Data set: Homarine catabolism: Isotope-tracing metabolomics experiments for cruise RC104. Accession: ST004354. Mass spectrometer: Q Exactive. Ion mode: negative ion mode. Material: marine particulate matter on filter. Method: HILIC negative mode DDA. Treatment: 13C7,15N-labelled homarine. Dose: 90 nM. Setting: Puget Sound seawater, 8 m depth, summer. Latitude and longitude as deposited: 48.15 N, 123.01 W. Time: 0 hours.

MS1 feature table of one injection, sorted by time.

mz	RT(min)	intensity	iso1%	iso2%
129.0909	6.84	3.0e4	-	-
101.0231	6.84	1.8e4	-	-
212.3617	6.84	1.4e4	-	-
141.0002	6.86	7.7e4	-	-
152.0012	6.86	2.7e4	-	-
212.0256	6.86	1.8e4	-	-
272.0183	6.86	1.7e4	-	-
212.0174	6.89	4.1e4	-	-
118.9408	6.89	1.9e4	-	-
61.0167	6.91	8.2e4	-	-
281.2482	6.91	1.6e4	-	-
135.0552	6.91	1.2e4	-	-
211.2789	6.93	4.2e4	-	-
96.9761	6.95	6.8e4	-	-
157.0147	6.98	7.1e4	-	-
145.0508	6.98	5.6e4	-	-
157.0121	6.98	2.4e4	-	-
104.9267	6.98	1.9e4	-	-
129.0545	6.98	1.5e4	-	-
212.0942	7.00	7.4e4	-	-
212.1242	7.00	1.6e4	-	-
170.0813	7.00	1.5e4	-	-
116.0340	7.00	1.4e4	-	-
103.0387	7.00	1.2e4	-	-
312.0108	7.00	1.1e4	-	-
61.1150	7.02	8.1e4	-	-
65.0132	7.02	4.5e4	-	-
97.0394	7.02	3.4e4	-	-
117.0544	7.02	1.9e4	-	-
172.0619	7.02	1.3e4	-	-
161.0453	7.02	1.2e4	-	-
211.9118	7.04	3.9e4	-	-
212.2360	7.04	2.6e4	-	-
108.0190	7.04	2.1e4	-	-
107.9329	7.04	1.6e4	-	-
171.0666	7.07	4.5e4	-	-
157.0508	7.07	3.8e4	-	-
163.0615	7.07	3.6e4	-	-
212.2382	7.07	2.2e4	-	-
199.0368	7.07	2.0e4	-	-
